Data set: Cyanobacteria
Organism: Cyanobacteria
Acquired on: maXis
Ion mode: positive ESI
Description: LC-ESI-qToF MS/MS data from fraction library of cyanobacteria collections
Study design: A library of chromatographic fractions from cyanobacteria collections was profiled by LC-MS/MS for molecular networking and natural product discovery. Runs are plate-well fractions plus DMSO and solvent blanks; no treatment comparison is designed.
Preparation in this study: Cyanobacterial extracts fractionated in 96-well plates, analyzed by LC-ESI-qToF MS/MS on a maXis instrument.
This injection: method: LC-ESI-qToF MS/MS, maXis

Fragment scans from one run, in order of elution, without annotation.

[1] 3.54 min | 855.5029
135.0828 <0.20>
229.1328 <0.22>
255.0947 <0.17>
261.1078 <0.22>
275.1964 <0.23>
286.1907 <0.24>
297.3181 <0.21>
341.7134 <0.17>
354.1358 <0.31>
367.2451 <0.20>
373.2756 <0.18>
379.2351 <0.18>
383.2136 <0.19>
400.2859 <0.17>
425.2471 <0.17>
436.2863 <0.18>
467.2067 <0.30>
482.1633 <0.20>
490.1974 <0.17>
496.2128 <0.17>
499.2478 <0.18>
501.0947 <0.17>
526.2126 <0.18>
613.0950 <0.17>
624.3553 <0.23>
667.3694 <0.20>
735.5427 <0.27>
769.1264 <0.23>
793.5324 <0.17>
795.5651 <0.31>
796.5587 <0.37>
810.0413 <0.17>
813.1478 <0.17>
852.5701 <0.19>
853.5239 <0.18>
853.5978 <1.00>

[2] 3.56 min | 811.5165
93.0714 <0.27>
109.1001 <0.45>
137.0651 <0.26>
189.0923 <0.27>
197.1192 <0.26>
209.1571 <0.27>
210.0790 <0.29>
230.1489 <0.24>
245.2315 <0.29>
287.2386 <0.26>
309.2426 <0.33>
312.2268 <0.27>
336.9262 <0.30>
339.2423 <0.26>
354.9525 <0.31>
363.1761 <0.32>
484.2059 <0.34>
492.2564 <0.24>
494.2195 <0.33>
495.2327 <0.27>
500.2976 <0.27>
505.7468 <0.27>
517.3808 <0.29>
547.3494 <0.33>
573.1250 <0.25>
685.9046 <0.27>
688.7947 <0.29>
721.5328 <0.30>
751.5569 <0.36>
754.8997 <0.31>
757.5836 <0.33>
787.4453 <0.29>
797.6239 <0.26>
807.5144 <0.27>
809.5697 <1.00>
809.6787 <0.26>

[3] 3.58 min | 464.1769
109.0627 <0.83>
146.0703 <0.65>
179.1435 <0.72>
229.1568 <0.65>
232.1729 <1.00>
233.1897 <0.65>
240.1909 <0.75>
247.1705 <0.87>
250.1199 <0.78>
255.0438 <0.68>
256.0809 <0.67>
286.2143 <0.75>
291.1504 <0.75>
300.1934 <0.74>
307.1562 <0.93>
326.1261 <0.99>
335.1753 <0.70>
340.0931 <0.67>
364.3033 <0.90>
373.8063 <0.65>
374.3070 <0.67>
375.2194 <0.71>
375.2343 <0.68>
378.1857 <0.71>
383.1385 <0.65>
407.2109 <0.77>
407.2752 <0.70>
414.2886 <0.78>
415.1031 <0.72>
420.2801 <0.75>
425.2754 <0.65>
425.7888 <0.65>
428.7215 <0.87>
439.7845 <0.88>
445.2387 <0.67>
445.3269 <0.67>

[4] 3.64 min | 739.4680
145.0979 <0.56>
170.1039 <0.49>
187.1491 <1.00>
199.1443 <0.47>
206.0435 <0.47>
228.2661 <0.58>
257.2381 <0.59>
277.1739 <0.50>
287.1206 <0.53>
311.2221 <0.72>
312.7228 <0.64>
339.1581 <0.62>
355.1889 <0.55>
377.1880 <0.49>
378.8284 <0.54>
423.2020 <0.47>
443.2759 <0.54>
474.2222 <0.65>
492.2433 <0.62>
500.8676 <0.59>
540.9625 <0.47>
546.6701 <0.71>
557.3199 <0.73>
567.7927 <0.72>
602.7381 <0.60>
603.2707 <0.58>
631.2407 <0.47>
674.2860 <0.47>
675.8318 <0.58>
679.5103 <0.92>
680.5229 <0.96>
708.5394 <0.67>
717.3219 <0.49>
725.5153 <0.50>
735.3406 <0.54>
735.9289 <0.53>

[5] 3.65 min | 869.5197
144.0906 <0.10>
172.8608 <0.10>
187.0098 <0.12>
221.1492 <0.09>
251.1754 <0.10>
275.1238 <0.10>
280.1669 <0.09>
294.2109 <0.10>
313.2051 <0.12>
319.2398 <0.12>
352.2623 <0.10>
356.2548 <0.10>
365.7581 <0.18>
374.2581 <0.14>
374.7612 <0.19>
383.2579 <0.17>
413.2712 <0.10>
430.2350 <0.10>
443.2817 <0.13>
494.2256 <0.11>
496.2252 <0.22>
509.1447 <0.11>
723.9885 <0.10>
749.5507 <0.36>
750.5576 <0.13>
751.5959 <0.11>
807.5618 <0.11>
808.5610 <0.16>
809.5727 <1.00>
810.2000 <0.11>
810.5771 <0.76>
811.5780 <0.24>
867.0878 <0.32>
867.4940 <0.11>
867.5839 <0.78>
869.5123 <0.12>

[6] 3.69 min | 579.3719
123.0437 <0.62>
139.0337 <0.55>
143.8900 <0.65>
147.1135 <0.67>
195.1409 <0.65>
224.1093 <0.74>
226.9561 <1.00>
239.0913 <0.54>
252.1255 <0.58>
255.0895 <0.65>
264.1488 <0.59>
288.9186 <0.54>
293.0447 <0.54>
303.1035 <0.72>
310.2329 <0.57>
333.1639 <0.72>
333.2147 <0.55>
339.8400 <0.68>
378.7781 <0.72>
393.2230 <0.65>
395.8316 <0.74>
402.1793 <0.55>
402.4547 <0.62>
412.2458 <0.55>
413.2849 <0.75>
443.2751 <0.78>
487.1881 <0.68>
492.9013 <0.59>
506.2707 <0.86>
528.5157 <0.64>
536.4226 <0.61>
545.2299 <0.55>
549.2646 <0.65>
559.1111 <0.57>
559.9961 <0.71>
562.4474 <0.57>

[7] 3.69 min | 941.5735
183.1150 <0.18>
249.0763 <0.22>
259.1502 <0.17>
310.2084 <0.18>
451.2422 <0.18>
455.2582 <0.23>
466.2155 <0.16>
470.4899 <0.18>
486.7841 <0.18>
494.2306 <0.26>
518.7986 <0.20>
519.2429 <0.22>
536.2244 <0.19>
543.4692 <0.17>
556.2072 <0.16>
581.2474 <0.21>
610.2112 <0.18>
679.4008 <0.18>
690.2319 <0.21>
763.4750 <0.18>
764.5915 <0.17>
774.5276 <0.17>
794.8223 <0.19>
862.6438 <0.17>
869.5973 <1.00>
870.5924 <0.99>
870.7037 <0.16>
871.6010 <0.51>
881.6154 <0.34>
881.6625 <0.33>
902.2339 <0.17>
919.2281 <0.18>
937.5850 <0.57>
938.5891 <0.28>
939.0255 <0.22>
939.5908 <0.26>

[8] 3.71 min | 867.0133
175.1075 <0.07>
221.1402 <0.07>
278.1453 <0.07>
295.1467 <0.07>
310.1978 <0.08>
316.7507 <0.07>
330.2065 <0.08>
337.7303 <0.09>
346.2426 <0.09>
346.7379 <0.09>
348.2402 <0.07>
353.2974 <0.07>
356.7355 <0.08>
365.2463 <0.07>
374.7707 <0.07>
375.2581 <0.07>
383.2653 <0.13>
404.2569 <0.08>
414.2763 <0.09>
437.1919 <0.11>
443.7828 <0.08>
444.2944 <0.09>
464.2263 <0.07>
465.2173 <0.11>
624.3949 <0.07>
749.5530 <0.18>
750.5614 <0.13>
751.5649 <0.08>
752.5287 <0.08>
775.7628 <0.07>
806.0081 <0.07>
807.5591 <0.21>
808.5737 <0.12>
809.5728 <1.00>
810.5734 <0.59>
811.5789 <0.14>

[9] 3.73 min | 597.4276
95.0631 <0.06>
106.0846 <0.05>
162.0979 <0.05>
189.1634 <0.06>
217.0755 <0.05>
234.0961 <0.06>
251.2162 <0.06>
257.0976 <0.05>
264.1196 <0.05>
287.1947 <0.05>
292.0576 <0.05>
297.1465 <0.05>
310.2353 <1.00>
311.1537 <0.06>
311.2393 <0.46>
316.2444 <0.05>
323.2651 <0.04>
334.7565 <0.06>
367.2679 <0.05>
375.2157 <0.05>
382.7501 <0.06>
383.7668 <0.05>
391.2523 <0.05>
411.0063 <0.05>
411.1878 <0.05>
435.2892 <0.05>
443.2838 <0.11>
443.7896 <0.18>
445.7931 <0.05>
462.2648 <0.07>
477.0949 <0.05>
486.3494 <0.05>
528.4835 <0.06>
535.2202 <0.05>
550.2022 <0.05>
595.2769 <0.05>

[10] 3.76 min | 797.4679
185.1346 <0.27>
209.1312 <0.28>
210.1223 <0.31>
309.2348 <0.28>
389.1966 <0.25>
402.2350 <0.31>
419.1997 <0.23>
427.2148 <0.28>
435.2851 <0.34>
435.7876 <0.27>
437.2676 <0.31>
443.2776 <0.50>
443.7997 <0.22>
468.2050 <0.22>
479.3011 <0.31>
508.2424 <0.27>
509.2568 <0.28>
510.2369 <0.22>
513.3062 <0.32>
555.2125 <0.22>
639.4059 <0.23>
649.2350 <0.22>
650.3256 <0.31>
671.5397 <0.22>
695.5114 <0.22>
709.4240 <0.25>
728.8903 <0.22>
737.5145 <1.00>
738.5089 <0.34>
770.2249 <0.24>
779.5529 <0.27>
785.5479 <0.30>
793.5959 <0.23>
793.9135 <0.29>
795.5246 <0.25>
795.5842 <0.38>

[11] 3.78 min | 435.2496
95.0865 <0.21>
121.1002 <0.18>
188.0948 <0.26>
202.1270 <0.22>
206.1065 <0.25>
269.1839 <0.19>
287.1937 <0.30>
321.7317 <0.19>
328.2713 <0.18>
333.2068 <0.19>
338.7586 <0.22>
339.2583 <0.53>
339.7573 <0.19>
348.2653 <0.26>
357.2679 <0.39>
357.7708 <0.34>
360.2625 <0.18>
360.7641 <0.19>
366.2748 <0.19>
369.2715 <0.29>
375.7765 <0.18>
378.2747 <0.38>
378.7768 <0.37>
387.2719 <0.45>
387.7738 <0.26>
396.2720 <0.67>
396.7776 <0.75>
397.2719 <0.22>
405.2774 <1.00>
405.7755 <0.65>
406.2873 <0.34>
417.2754 <0.29>
417.7754 <0.33>
426.2800 <0.95>
426.7815 <0.90>
427.2785 <0.28>

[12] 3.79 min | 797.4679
133.0667 <0.26>
167.1067 <0.24>
245.1910 <0.23>
267.2007 <0.36>
283.2159 <0.25>
315.7209 <0.29>
322.2744 <0.30>
324.2816 <0.32>
343.2194 <0.30>
347.1975 <0.29>
347.7465 <0.29>
351.2476 <0.27>
396.2789 <0.24>
424.7506 <0.29>
434.2519 <0.37>
437.1938 <0.34>
439.1963 <0.30>
443.2842 <0.25>
443.7074 <0.27>
462.2691 <0.36>
473.3124 <0.28>
521.3714 <0.27>
525.1950 <0.25>
613.1589 <0.24>
659.4611 <0.24>
677.4962 <0.25>
735.5184 <0.28>
736.5172 <0.27>
737.5273 <1.00>
738.5258 <0.35>
764.5912 <0.26>
765.6205 <0.27>
766.7606 <0.25>
793.4594 <0.33>
795.4336 <0.25>
795.5940 <0.27>

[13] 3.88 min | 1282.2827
282.1651 <0.08>
404.7768 <0.10>
405.2734 <0.09>
413.7699 <0.10>
426.8073 <0.08>
435.2826 <0.24>
436.2867 <0.08>
442.1952 <0.10>
443.2836 <1.00>
443.7859 <0.49>
444.2880 <0.14>
444.7999 <0.15>
447.7779 <0.10>
663.5856 <0.09>
735.5585 <0.13>
741.4769 <0.08>
831.6225 <0.18>
847.6084 <0.09>
858.1367 <0.10>
858.5806 <0.81>
859.0924 <0.61>
859.5834 <0.60>
860.1016 <0.13>
860.5997 <0.10>
861.5728 <0.12>
863.0753 <0.09>
866.5869 <0.30>
866.8895 <0.09>
867.0815 <0.41>
867.5869 <0.17>
868.0840 <0.14>
869.5798 <0.10>
872.5716 <0.11>
885.5520 <0.19>
886.5396 <0.12>
903.5441 <0.09>

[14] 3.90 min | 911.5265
195.1376 <0.12>
197.1357 <0.17>
203.1770 <0.24>
245.1502 <0.14>
294.0535 <0.12>
339.1466 <0.13>
365.2111 <0.12>
455.7672 <0.12>
492.2514 <0.13>
492.7681 <0.16>
509.2382 <0.14>
535.3071 <0.12>
594.3679 <0.13>
641.6059 <0.12>
677.8084 <0.15>
678.9123 <0.13>
692.3236 <0.14>
731.5380 <0.18>
791.5339 <0.21>
791.5771 <0.23>
803.6306 <0.12>
803.7773 <0.12>
809.5456 <1.00>
810.5424 <0.20>
851.5811 <0.73>
852.5873 <0.31>
853.5917 <0.37>
854.5994 <0.37>
864.5430 <0.12>
869.5581 <0.77>
870.2100 <0.15>
870.5638 <0.68>
871.5739 <0.15>
893.5748 <0.12>
909.0952 <0.13>
909.5835 <0.30>

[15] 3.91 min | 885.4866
123.1186 <0.37>
135.1451 <0.37>
145.1025 <0.39>
161.1365 <0.48>
163.1458 <0.39>
177.1672 <0.34>
205.1188 <0.39>
225.1648 <0.48>
252.1852 <0.34>
257.1867 <0.36>
261.1815 <0.34>
282.2018 <0.36>
325.1167 <0.35>
327.2694 <0.43>
335.2390 <0.43>
365.2567 <0.44>
372.2724 <0.37>
376.2683 <0.42>
388.2702 <0.40>
404.1884 <0.35>
467.3394 <0.35>
494.2286 <0.53>
602.5027 <0.35>
705.3322 <0.37>
715.5193 <0.66>
727.3806 <0.36>
734.5685 <0.37>
735.3396 <0.37>
751.6002 <0.37>
809.5172 <0.40>
810.5455 <0.36>
829.5822 <0.37>
869.5872 <0.47>
871.6106 <0.37>
881.6191 <0.37>
883.6021 <1.00>

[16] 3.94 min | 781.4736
181.1223 <0.44>
219.1413 <0.53>
278.2048 <0.44>
285.1142 <0.41>
303.2729 <0.47>
343.2928 <0.40>
372.6757 <0.53>
377.2451 <0.49>
437.1765 <0.49>
452.2524 <0.43>
456.2814 <0.82>
463.8059 <0.61>
465.3413 <0.48>
495.1740 <0.48>
495.2050 <0.42>
495.2626 <0.40>
510.2312 <0.45>
547.4514 <0.42>
548.4435 <0.40>
567.1852 <0.43>
583.3065 <0.53>
583.3498 <0.49>
618.1747 <0.47>
621.5138 <0.48>
638.3692 <0.52>
639.3600 <0.59>
671.5339 <0.45>
689.8651 <0.42>
710.4943 <0.40>
711.5290 <0.40>
714.5843 <0.45>
719.5184 <0.51>
721.5224 <1.00>
734.3094 <0.49>
755.7904 <0.42>
779.3743 <0.67>

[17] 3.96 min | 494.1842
107.0829 <0.48>
107.9681 <0.50>
117.0700 <0.44>
137.0533 <0.44>
196.0616 <0.45>
199.1693 <0.45>
208.1451 <0.43>
216.1090 <1.00>
230.1819 <0.46>
242.0570 <0.47>
243.1107 <0.50>
278.2115 <0.42>
285.9885 <0.43>
295.1191 <0.46>
337.2877 <0.45>
349.1317 <0.41>
350.1400 <0.49>
367.3896 <0.48>
381.7383 <0.57>
386.2341 <0.50>
395.4432 <0.54>
402.7616 <0.59>
413.2641 <0.41>
415.2122 <0.56>
417.3192 <0.51>
446.7783 <0.48>
447.2854 <0.49>
449.1897 <0.42>
450.2277 <0.48>
454.7738 <0.45>
465.7664 <0.55>
472.2431 <0.44>
472.7408 <0.50>
473.7667 <0.61>
477.2902 <0.47>
485.7928 <0.45>

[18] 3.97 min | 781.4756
123.1120 <0.65>
143.0866 <0.65>
213.1675 <0.68>
259.2588 <0.72>
298.1659 <0.52>
323.1178 <0.52>
333.1526 <0.61>
355.1022 <0.68>
357.1977 <0.54>
361.1512 <0.42>
379.2386 <0.90>
387.2672 <0.83>
399.2174 <0.41>
404.9610 <0.58>
422.2564 <0.55>
431.2587 <0.51>
457.6640 <0.70>
465.2856 <0.70>
492.0970 <0.75>
512.3370 <0.52>
561.1685 <0.55>
565.1304 <0.64>
638.0978 <0.64>
655.4502 <0.54>
657.2396 <0.72>
675.5052 <0.51>
696.8444 <0.54>
699.4575 <0.52>
721.5316 <1.00>
722.5385 <0.81>
724.6196 <0.71>
767.5698 <0.39>
769.4016 <0.68>
777.4979 <0.59>
778.5555 <0.58>
779.5021 <0.83>

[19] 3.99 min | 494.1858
137.0556 <0.65>
152.9579 <0.77>
174.1345 <0.76>
178.1725 <0.85>
223.1033 <0.69>
232.0848 <0.79>
255.9692 <0.70>
266.1088 <0.61>
297.0983 <0.66>
327.6944 <0.87>
330.1919 <0.66>
339.1907 <0.82>
349.7529 <0.85>
350.7472 <0.76>
357.2014 <0.61>
360.2504 <0.70>
365.1971 <0.86>
369.1539 <0.68>
371.4015 <0.83>
384.2228 <0.69>
384.7144 <0.69>
394.2452 <0.62>
413.0336 <0.65>
413.1954 <0.61>
422.7555 <1.00>
426.2074 <0.66>
426.2978 <0.69>
443.7825 <0.66>
447.2434 <0.70>
458.0259 <0.90>
459.2068 <0.62>
472.2737 <0.62>
476.1736 <0.96>
491.2611 <0.63>
492.2137 <0.99>
492.2604 <0.65>

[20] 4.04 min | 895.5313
107.9660 <0.46>
183.0663 <0.43>
225.0768 <0.71>
296.2345 <0.60>
305.2095 <0.49>
312.2722 <0.42>
335.2187 <0.45>
343.1158 <0.42>
347.2899 <0.45>
408.3074 <0.44>
439.2500 <0.46>
442.2871 <0.52>
468.2432 <0.42>
480.2486 <1.00>
484.2587 <0.44>
494.2357 <0.44>
599.3857 <0.51>
610.2349 <0.53>
610.3627 <0.51>
618.5655 <0.52>
629.3665 <0.42>
630.0555 <0.42>
677.7307 <0.44>
686.2634 <0.42>
691.4652 <0.49>
735.2910 <0.43>
735.5716 <0.43>
764.8875 <0.46>
775.5292 <0.46>
776.4271 <0.45>
792.2314 <0.46>
816.6345 <0.46>
825.5555 <0.46>
831.5894 <0.49>
836.5756 <0.69>
892.4742 <0.43>

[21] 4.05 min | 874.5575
65.9846 <0.08>
148.1239 <0.09>
151.1152 <0.08>
177.1646 <0.09>
187.1461 <0.10>
205.0875 <0.08>
241.1909 <0.07>
253.1910 <0.07>
355.2596 <0.07>
365.2682 <0.09>
376.2374 <0.08>
394.2292 <0.09>
417.2256 <0.10>
418.2057 <0.08>
419.2237 <0.07>
433.2568 <0.07>
463.7886 <0.08>
481.2542 <0.08>
482.2518 <0.10>
488.1937 <0.07>
549.2685 <0.08>
622.0247 <0.08>
645.5211 <0.08>
688.5120 <0.08>
732.5417 <0.08>
750.5547 <0.13>
751.5485 <0.08>
769.1508 <0.07>
775.7730 <0.08>
810.5696 <0.09>
811.5859 <0.10>
869.5951 <0.11>
870.0399 <0.07>
870.5947 <1.00>
871.5972 <0.59>
872.5993 <0.20>

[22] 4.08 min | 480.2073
131.0495 <0.42>
155.0219 <0.45>
187.1975 <0.54>
203.1454 <0.41>
244.9131 <0.43>
249.1665 <0.46>
258.0837 <0.54>
293.1460 <0.39>
294.2986 <0.41>
301.2312 <0.46>
307.1484 <0.41>
309.1254 <0.41>
320.2014 <0.41>
349.1830 <0.41>
381.2944 <0.40>
382.2936 <0.51>
384.2258 <0.43>
389.2229 <0.44>
390.2679 <0.48>
398.9680 <0.42>
403.2481 <0.51>
408.2383 <0.44>
408.7612 <0.46>
415.2762 <0.44>
418.2180 <0.46>
431.2496 <0.48>
431.7415 <0.51>
438.2883 <0.55>
444.2782 <0.88>
445.2919 <0.69>
446.0943 <0.41>
446.3023 <0.66>
454.7756 <0.57>
466.6591 <0.39>
477.2910 <0.55>
478.2297 <1.00>

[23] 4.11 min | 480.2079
140.1500 <0.31>
170.0386 <0.30>
171.0260 <0.27>
178.0580 <0.26>
224.1623 <0.26>
225.0987 <0.32>
243.0917 <0.33>
272.2031 <0.26>
310.1724 <0.29>
318.1538 <0.25>
326.9378 <0.26>
340.2206 <0.30>
352.7581 <0.29>
355.1465 <0.29>
362.9325 <0.26>
367.7743 <0.29>
388.2696 <0.27>
390.2640 <0.27>
390.4331 <0.31>
395.6918 <0.29>
399.3378 <0.29>
401.0934 <0.27>
407.0854 <0.30>
418.8809 <0.30>
423.4341 <0.26>
425.8698 <0.26>
426.2847 <0.30>
432.2460 <0.29>
432.7386 <0.25>
442.7553 <0.30>
444.2657 <0.31>
447.2299 <0.27>
453.5093 <0.26>
454.2936 <0.34>
474.4938 <0.26>
478.2378 <1.00>

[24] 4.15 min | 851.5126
164.1127 <0.35>
185.1297 <0.33>
191.1770 <0.35>
239.2012 <0.42>
243.2137 <0.41>
257.1606 <0.33>
292.2336 <0.36>
311.2245 <0.41>
322.2663 <0.35>
338.2523 <0.41>
405.2824 <0.42>
405.7654 <0.33>
426.7735 <0.33>
480.2498 <0.39>
496.4180 <0.34>
583.4879 <0.37>
620.5046 <0.42>
626.2888 <0.43>
716.5500 <0.35>
733.5571 <0.39>
734.5697 <0.35>
752.5684 <0.54>
769.5637 <0.41>
791.5687 <1.00>
792.5662 <0.33>
793.5792 <0.36>
794.5792 <0.47>
812.5956 <0.65>
816.5670 <0.42>
830.5992 <0.35>
832.6190 <0.35>
838.0385 <0.35>
846.7767 <0.35>
847.6140 <0.59>
848.6255 <0.59>
849.6268 <0.50>

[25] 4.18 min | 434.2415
173.0198 <0.29>
177.1720 <0.28>
180.0601 <0.40>
219.1072 <0.33>
228.1105 <0.49>
229.1529 <0.30>
236.1273 <0.28>
241.0790 <0.48>
259.1219 <0.42>
291.7166 <0.28>
296.1982 <0.35>
298.7047 <0.32>
311.2595 <0.30>
333.2186 <0.49>
333.7184 <0.32>
339.2650 <0.28>
341.7820 <0.31>
348.2649 <0.31>
350.2451 <0.29>
378.2766 <0.40>
386.7610 <0.48>
387.2824 <0.57>
387.7720 <0.28>
395.2618 <0.52>
395.7625 <0.49>
396.2730 <0.34>
404.2659 <0.37>
404.7682 <0.41>
405.2748 <0.95>
411.2019 <0.31>
412.7696 <0.29>
416.7684 <0.44>
425.2686 <1.00>
425.7758 <0.30>
426.2741 <0.64>
431.2988 <0.36>

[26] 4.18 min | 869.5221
135.1169 <0.22>
155.1085 <0.24>
201.1535 <0.21>
211.1380 <0.26>
235.2048 <0.22>
288.9363 <0.30>
333.1371 <0.22>
334.2748 <0.23>
343.1407 <0.21>
355.1387 <0.20>
381.1542 <0.27>
432.8002 <0.25>
438.2902 <0.22>
557.0171 <0.21>
613.6494 <0.22>
633.8055 <0.31>
699.5502 <0.22>
711.1130 <0.21>
723.7714 <0.22>
736.6603 <0.21>
738.7951 <0.23>
766.0417 <0.21>
770.9622 <0.24>
774.0538 <0.26>
775.5826 <0.22>
794.5835 <0.22>
801.3850 <0.27>
804.2322 <0.24>
804.7458 <0.28>
809.5765 <0.34>
810.5806 <0.34>
849.5637 <0.26>
851.5833 <0.21>
854.4892 <0.31>
867.5966 <1.00>
867.9845 <0.22>

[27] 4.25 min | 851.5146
121.0998 <0.42>
136.9155 <0.42>
161.1336 <1.00>
207.1725 <0.43>
212.1513 <0.49>
217.0895 <0.50>
221.1661 <0.54>
226.9504 <0.50>
233.1403 <0.51>
279.1974 <0.42>
301.1723 <0.42>
319.2192 <0.43>
337.1151 <0.44>
371.1628 <0.61>
385.2014 <0.50>
407.2135 <0.43>
464.2934 <0.60>
482.3451 <0.45>
493.3104 <0.43>
493.3590 <0.46>
552.5693 <0.49>
576.4290 <0.45>
605.0243 <0.53>
612.7233 <0.42>
619.5345 <0.45>
694.3026 <0.50>
709.6335 <0.43>
732.5616 <0.43>
740.5704 <0.46>
769.5795 <0.74>
770.5978 <0.46>
793.5680 <0.77>
830.6063 <0.87>
848.0624 <0.47>
848.6143 <0.44>
849.6199 <0.47>

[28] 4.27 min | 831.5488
83.9787 <0.59>
121.1019 <0.68>
131.0835 <0.51>
137.1298 <0.56>
145.1165 <0.74>
147.1154 <0.68>
149.0963 <0.53>
155.0862 <0.49>
159.1216 <0.68>
174.1340 <0.51>
231.2179 <0.53>
249.1632 <0.53>
255.2272 <0.60>
266.1826 <0.55>
285.2546 <0.79>
289.1765 <0.51>
302.1953 <0.52>
302.9568 <0.52>
319.2228 <0.84>
337.1003 <0.54>
339.2154 <0.60>
344.2696 <0.54>
345.2487 <0.52>
355.2250 <0.57>
442.7883 <0.62>
447.3599 <0.55>
558.4410 <0.53>
627.5161 <1.00>
635.5099 <0.59>
665.4457 <0.52>
681.8328 <0.60>
699.5481 <0.62>
753.5931 <0.51>
795.5935 <0.64>
813.6078 <0.71>
828.5652 <0.67>

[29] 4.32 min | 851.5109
135.0893 <0.41>
175.1570 <0.35>
201.1678 <0.41>
216.9401 <0.35>
259.1365 <0.41>
281.2261 <0.36>
301.2174 <0.35>
337.2395 <0.43>
364.2148 <0.35>
422.1942 <0.38>
437.3787 <0.37>
438.1907 <0.53>
440.2549 <0.40>
461.2800 <0.35>
481.3145 <0.35>
501.3114 <0.35>
503.1889 <0.36>
525.1753 <0.36>
604.8436 <0.35>
607.2488 <0.36>
614.1381 <0.37>
627.7141 <0.40>
659.9038 <0.35>
698.7931 <0.45>
721.7178 <0.41>
735.2843 <0.41>
747.3715 <0.37>
751.5498 <0.47>
773.3903 <0.37>
778.2677 <0.41>
825.2135 <0.35>
826.6375 <0.35>
835.5808 <0.35>
847.6157 <1.00>
848.3005 <0.42>
849.5691 <0.60>

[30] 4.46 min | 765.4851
133.1030 <0.36>
167.0727 <0.29>
220.9354 <0.29>
223.0909 <0.29>
226.9534 <0.31>
227.1873 <0.34>
266.1600 <0.28>
269.1649 <0.28>
275.1954 <0.27>
294.1654 <0.41>
307.2041 <0.32>
337.1042 <0.30>
339.1862 <0.38>
340.1287 <0.37>
373.1475 <0.30>
393.2255 <0.30>
405.1603 <0.29>
440.8269 <0.29>
517.1935 <0.28>
553.2853 <0.39>
563.8006 <0.30>
625.5023 <0.31>
638.7756 <0.30>
673.5811 <0.34>
679.1909 <0.30>
692.7306 <0.34>
715.5519 <0.43>
716.8771 <0.30>
722.8887 <0.29>
731.5603 <0.29>
733.5630 <1.00>
734.5584 <0.46>
749.9357 <0.31>
751.5718 <0.50>
751.6968 <0.29>
763.5369 <0.29>

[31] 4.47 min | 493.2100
68.8914 <0.71>
197.1241 <0.89>
229.0777 <0.56>
260.0983 <0.66>
270.0340 <0.76>
317.1358 <0.61>
366.2987 <0.66>
369.8683 <0.61>
375.2993 <0.71>
376.2559 <0.77>
394.2916 <0.63>
399.2064 <0.79>
414.3074 <0.63>
416.0631 <0.81>
416.2579 <0.61>
418.6648 <0.79>
427.8224 <1.00>
428.1558 <0.66>
433.1151 <0.58>
433.3056 <0.73>
453.8100 <0.58>
454.1534 <0.69>
459.2905 <0.60>
459.4909 <0.69>
459.8109 <0.63>
463.2950 <0.65>
473.7569 <0.66>
490.2810 <0.45>
490.3434 <0.82>
491.2898 <0.48>

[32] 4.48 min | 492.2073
178.1534 <0.53>
187.1484 <0.47>
207.1786 <0.34>
218.9699 <0.36>
229.0265 <0.35>
233.1616 <0.45>
268.8710 <0.35>
288.9184 <0.61>
293.0640 <0.34>
294.1722 <0.43>
312.9293 <0.38>
315.0661 <0.44>
317.1534 <0.35>
330.2958 <0.35>
343.1445 <0.38>
367.2819 <0.37>
370.9213 <0.39>
375.2876 <0.71>
376.8698 <0.35>
381.1892 <0.68>
385.7600 <0.34>
397.1732 <0.35>
417.2896 <0.39>
420.2418 <0.34>
423.3109 <0.49>
423.8474 <0.50>
427.1721 <0.34>
435.7278 <0.37>
459.2946 <0.56>
461.2327 <0.45>
465.2929 <0.37>
467.1877 <0.36>
484.2786 <0.47>
489.3403 <1.00>
490.2852 <0.68>
490.3396 <0.59>

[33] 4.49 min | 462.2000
149.0598 <0.59>
161.1007 <0.80>
165.0265 <0.66>
167.0727 <0.69>
170.0981 <0.59>
211.2075 <0.70>
214.1209 <0.67>
249.0784 <0.80>
257.0201 <0.69>
318.0293 <0.80>
323.2528 <0.75>
327.0275 <0.63>
331.1607 <0.59>
341.6937 <0.84>
349.1754 <0.64>
355.1275 <1.00>
359.0117 <0.69>
360.2230 <0.94>
367.1865 <0.92>
374.2548 <0.77>
378.2075 <0.73>
382.8500 <0.78>
386.2448 <0.70>
395.7588 <0.61>
401.2365 <0.63>
406.8120 <0.63>
409.1996 <0.77>
418.2251 <0.94>
426.2551 <0.70>
434.2753 <0.89>
434.7872 <1.00>
442.1731 <0.63>
459.3031 <0.66>
459.8112 <0.77>
460.1649 <0.63>
460.2995 <0.83>

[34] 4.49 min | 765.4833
109.0997 <0.46>
226.9503 <0.41>
235.1410 <0.50>
243.9454 <0.50>
254.9412 <0.51>
269.1876 <0.42>
295.2072 <0.44>
300.9202 <0.58>
310.2633 <0.52>
311.2364 <0.59>
319.2299 <1.00>
338.8527 <0.46>
369.1414 <0.43>
373.1858 <0.59>
381.1776 <0.44>
420.0909 <0.43>
451.7985 <0.48>
484.9225 <0.51>
507.2766 <0.52>
547.1054 <0.43>
577.3036 <0.43>
597.2670 <0.47>
621.7850 <0.48>
643.5040 <0.83>
661.5226 <0.48>
689.5289 <0.49>
695.9918 <0.44>
697.5133 <0.59>
697.5728 <0.47>
720.7554 <0.49>
733.5589 <0.68>
743.4377 <0.43>
751.5750 <0.56>
752.5840 <0.62>
754.7822 <0.43>
763.8899 <0.57>

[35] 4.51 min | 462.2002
98.1253 <0.33>
123.1162 <0.33>
149.0623 <0.32>
165.1134 <0.36>
166.0865 <0.43>
235.1774 <0.39>
239.1335 <0.32>
265.1245 <0.32>
313.6725 <0.32>
320.1372 <0.35>
321.2704 <0.32>
323.8758 <0.37>
340.0883 <0.43>
347.1890 <0.37>
347.6897 <0.37>
349.1641 <0.51>
367.1828 <0.68>
384.7369 <0.36>
386.2593 <0.38>
391.1566 <0.48>
395.0111 <0.34>
404.2661 <0.35>
405.2711 <0.45>
406.2866 <0.34>
409.2319 <0.33>
413.2672 <0.35>
416.2458 <0.33>
418.2578 <0.36>
425.2713 <0.61>
425.7694 <0.62>
434.2785 <0.49>
434.7759 <1.00>
447.2895 <0.39>
447.7306 <0.32>
459.3055 <0.32>
460.3128 <0.36>

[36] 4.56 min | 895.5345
123.1128 <0.18>
136.1250 <0.21>
173.0957 <0.25>
203.1651 <0.22>
226.9444 <0.20>
233.1889 <0.18>
239.0596 <0.22>
252.8897 <0.19>
292.9210 <0.20>
299.2657 <0.18>
318.2565 <0.20>
357.1539 <0.22>
364.3324 <0.23>
383.2745 <0.21>
405.2603 <0.21>
428.2751 <0.26>
431.0221 <0.21>
447.2758 <0.21>
454.1833 <0.28>
457.3010 <0.25>
461.3652 <0.21>
462.2408 <1.00>
477.8412 <0.24>
478.2240 <0.30>
511.0887 <0.21>
607.4397 <0.18>
637.5433 <0.18>
732.1469 <0.22>
764.8252 <0.19>
775.5772 <0.18>
824.7444 <0.20>
835.5883 <0.43>
836.5991 <0.22>
838.6317 <0.21>
847.4714 <0.31>
874.6177 <0.31>

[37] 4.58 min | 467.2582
395.2681 <0.04>
435.2805 <0.04>
464.2361 <1.00>
464.7922 <0.11>
465.2398 <0.47>

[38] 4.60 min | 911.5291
135.0545 <0.22>
174.0342 <0.23>
210.0638 <0.20>
301.0789 <0.21>
365.7465 <0.26>
374.2590 <0.27>
405.2722 <0.29>
425.2700 <0.24>
462.2332 <0.37>
463.2451 <0.24>
464.2478 <0.42>
465.2405 <0.69>
466.2505 <0.27>
481.2355 <0.26>
492.8993 <0.21>
564.2587 <0.26>
622.1025 <0.21>
627.1104 <0.22>
635.3772 <0.22>
679.5173 <0.27>
697.5411 <0.28>
725.3782 <0.21>
727.8510 <0.24>
747.4307 <0.24>
754.3065 <0.21>
823.2875 <0.22>
838.6890 <0.29>
839.8823 <0.22>
841.6190 <0.39>
849.7957 <0.21>
850.7357 <0.22>
851.5854 <1.00>
852.5772 <0.57>
853.5814 <0.37>
906.5387 <0.30>
909.6097 <0.21>

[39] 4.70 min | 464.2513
211.1344 <0.05>
285.2036 <0.05>
334.2526 <0.07>
347.1893 <0.05>
349.1687 <0.04>
367.1763 <0.05>
373.2032 <0.07>
374.2541 <0.04>
404.2648 <0.12>
404.7653 <0.08>
434.2799 <0.46>
434.7771 <0.15>
435.2776 <0.04>
435.7777 <0.04>
462.2383 <1.00>

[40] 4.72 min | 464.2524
202.1303 <0.04>
325.7247 <0.05>
328.2156 <0.04>
330.6995 <0.04>
349.1654 <0.09>
365.2124 <0.05>
365.7549 <0.05>
395.2593 <0.08>
395.7607 <0.05>
400.8801 <0.04>
404.2695 <0.13>
405.7755 <0.04>
432.2935 <0.04>
434.2787 <0.23>
434.7784 <0.18>
462.2373 <1.00>
